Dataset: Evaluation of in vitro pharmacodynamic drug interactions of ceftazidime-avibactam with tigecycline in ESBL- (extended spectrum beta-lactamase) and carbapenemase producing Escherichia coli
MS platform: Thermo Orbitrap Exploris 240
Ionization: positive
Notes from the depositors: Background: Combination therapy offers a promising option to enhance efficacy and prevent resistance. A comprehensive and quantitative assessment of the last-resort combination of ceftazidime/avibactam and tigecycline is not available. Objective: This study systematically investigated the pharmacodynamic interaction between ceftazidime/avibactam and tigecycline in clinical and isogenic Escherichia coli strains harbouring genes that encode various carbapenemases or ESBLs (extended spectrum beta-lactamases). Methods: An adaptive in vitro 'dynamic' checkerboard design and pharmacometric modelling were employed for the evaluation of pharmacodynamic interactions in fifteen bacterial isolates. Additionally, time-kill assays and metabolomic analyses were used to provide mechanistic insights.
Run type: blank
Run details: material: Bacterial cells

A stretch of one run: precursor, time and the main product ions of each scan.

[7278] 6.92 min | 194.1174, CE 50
58.711(318);
85.785(310);
107.050(512);
127.968(283);
131.709(272);
135.044(1000)

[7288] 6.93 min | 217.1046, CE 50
55.615(938);
57.513(884);
72.081(1000);
191.961(959)

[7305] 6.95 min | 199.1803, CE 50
48.960(961);
53.960(1000);
54.444(923);
55.110(995);
72.638(967);
119.339(859)

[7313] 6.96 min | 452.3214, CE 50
53.060(673);
89.060(933);
155.070(1000);
183.091(877);
196.915(693);
302.919(697);
315.391(703);
384.347(692)

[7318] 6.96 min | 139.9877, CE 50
43.124(732);
51.202(825);
53.083(850);
84.083(1000);
107.691(789)

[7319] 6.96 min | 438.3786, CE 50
55.535(339);
72.134(304);
72.895(416);
83.475(323);
215.856(362);
228.414(1000);
396.692(333)

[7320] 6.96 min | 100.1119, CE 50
45.089(856);
47.923(806);
86.404(979);
90.808(1000)

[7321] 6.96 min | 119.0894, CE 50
42.137(1000);
72.521(915);
73.683(899)

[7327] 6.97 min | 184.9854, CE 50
49.359(740);
58.105(775);
70.633(823);
94.111(840);
95.762(1000);
113.933(853);
157.378(791)

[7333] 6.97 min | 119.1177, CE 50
47.981(995);
50.662(1000);
114.035(888)

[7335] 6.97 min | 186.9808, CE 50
54.950(874);
61.571(841);
70.683(1000);
105.125(938);
139.126(879)

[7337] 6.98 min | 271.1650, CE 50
102.094(542);
131.394(571);
228.401(678);
228.427(1000)

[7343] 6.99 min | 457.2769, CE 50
51.421(135);
58.527(131);
64.658(128);
192.173(135);
228.410(1000);
457.276(166)

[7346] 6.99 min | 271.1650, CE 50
55.221(240);
81.956(216);
86.372(272);
95.932(233);
104.765(252);
124.743(251);
129.515(258);
149.274(236);
228.424(1000)

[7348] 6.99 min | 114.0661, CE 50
46.147(1000);
81.482(941);
103.040(905);
112.548(990)

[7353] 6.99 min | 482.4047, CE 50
54.890(505);
66.592(649);
81.910(525);
177.174(574);
228.410(1000);
233.676(571);
238.504(527)

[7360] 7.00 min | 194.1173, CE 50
51.721(539);
111.483(543);
135.044(1000);
194.117(964)

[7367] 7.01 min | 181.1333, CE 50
42.908(899);
94.001(787);
101.965(790);
181.135(1000)

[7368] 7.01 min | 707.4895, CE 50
81.962(146);
85.617(140);
124.141(129);
126.565(145);
221.689(147);
228.411(1000);
234.649(166);
272.468(156);
435.872(179);
459.564(138)

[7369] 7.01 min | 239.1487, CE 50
60.971(602);
74.109(664);
74.465(698);
77.752(693);
228.406(927);
228.430(1000)

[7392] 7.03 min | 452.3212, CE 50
86.054(451);
89.060(1000);
155.071(638);
306.688(586);
407.005(494)

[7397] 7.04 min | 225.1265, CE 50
50.005(728);
50.339(554);
69.166(648);
84.044(1000);
105.355(631);
122.255(624);
175.598(634);
187.016(640)

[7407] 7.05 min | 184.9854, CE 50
70.198(970);
156.706(1000)

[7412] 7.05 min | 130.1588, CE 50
43.972(213);
84.044(1000);
84.081(601);
115.136(197)

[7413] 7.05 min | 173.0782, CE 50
40.495(1000);
45.830(830);
63.833(891);
69.796(772);
84.160(806);
140.816(835);
144.910(869)

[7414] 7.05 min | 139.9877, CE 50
54.004(704);
65.380(826);
65.583(798);
67.979(1000);
79.559(851);
93.744(733)

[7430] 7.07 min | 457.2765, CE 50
95.232(129);
120.967(117);
228.417(1000)

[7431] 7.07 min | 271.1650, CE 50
56.050(136);
61.852(137);
66.742(112);
90.310(117);
132.414(115);
210.998(117);
228.418(1000)

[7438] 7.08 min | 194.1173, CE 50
45.332(333);
58.480(448);
67.346(335);
78.815(382);
103.645(334);
135.044(1000)

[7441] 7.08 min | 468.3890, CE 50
51.546(61);
112.739(75);
114.168(60);
150.895(71);
152.205(57);
189.562(57);
207.342(58);
228.410(1000);
312.095(63)

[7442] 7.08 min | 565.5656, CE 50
234.113(849);
282.279(888);
293.939(903);
310.311(1000);
343.738(965);
344.957(955)

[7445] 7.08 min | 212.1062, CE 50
52.650(555);
58.065(1000);
120.121(541)

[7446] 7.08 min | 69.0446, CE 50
40.160(281);
44.274(288);
49.764(286);
69.045(1000)

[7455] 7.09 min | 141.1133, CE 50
74.257(1000);
79.199(871);
88.000(917);
111.675(874);
120.059(978);
122.807(884)

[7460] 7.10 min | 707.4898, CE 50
127.128(169);
127.812(155);
228.417(1000);
246.245(211);
459.191(224)

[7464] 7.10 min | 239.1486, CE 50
54.004(1000);
55.003(819);
122.051(800);
166.993(881)

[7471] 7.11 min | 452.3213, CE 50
56.701(148);
56.815(167);
58.557(159);
67.323(167);
75.864(155);
105.053(180);
142.568(195);
149.332(185);
228.417(1000);
246.717(157)

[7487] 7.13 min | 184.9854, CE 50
48.910(952);
49.367(796);
58.980(843);
60.188(832);
120.859(1000)

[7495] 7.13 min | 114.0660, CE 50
61.756(912);
63.298(999);
66.077(989);
77.917(1000)

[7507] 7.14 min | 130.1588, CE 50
57.986(168);
84.044(1000);
84.081(554);
96.856(229);
130.159(186)

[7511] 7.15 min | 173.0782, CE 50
41.978(741);
45.015(793);
45.985(842);
47.981(876);
47.998(801);
54.071(859);
55.049(705);
55.947(707);
57.084(699);
61.068(679);
64.977(822);
67.083(697);
68.967(815);
73.983(752);
83.100(708);
85.982(728);
95.087(698);
100.879(780);
102.019(836);
106.146(834);
107.863(903);
112.922(744);
116.121(851);
123.072(733);
123.977(740);
130.068(827);
150.959(1000);
151.096(705)

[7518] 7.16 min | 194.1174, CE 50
107.049(466);
135.044(1000);
138.825(343);
182.205(363);
194.118(401)

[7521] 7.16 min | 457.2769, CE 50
65.832(224);
95.530(199);
100.117(199);
101.824(208);
122.547(228);
228.426(1000);
399.729(292)

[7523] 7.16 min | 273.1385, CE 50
56.429(256);
57.195(312);
79.431(276);
180.082(315);
228.400(703);
228.432(1000);
232.734(283)

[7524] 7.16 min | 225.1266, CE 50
65.811(800);
66.127(803);
68.613(825);
70.779(856);
79.400(999);
93.997(765);
118.290(1000);
131.721(910);
152.598(897)

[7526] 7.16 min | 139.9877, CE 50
42.943(954);
50.386(1000);
57.344(938);
60.972(859);
102.814(944);
119.073(890);
120.545(880)

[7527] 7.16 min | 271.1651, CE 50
95.110(1000);
96.036(702);
97.860(702);
131.148(763);
135.133(727)

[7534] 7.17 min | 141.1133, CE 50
43.585(737);
52.195(1000);
94.059(921);
108.491(885)

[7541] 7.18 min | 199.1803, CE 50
50.025(890);
68.963(958);
81.996(970);
98.866(1000);
169.010(895)

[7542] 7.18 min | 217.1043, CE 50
54.120(846);
74.416(875);
88.238(860);
109.308(1000);
128.067(833)

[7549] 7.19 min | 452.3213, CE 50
51.046(818);
66.024(1000);
89.060(994);
90.126(888);
175.928(768);
336.725(883);
381.307(854)
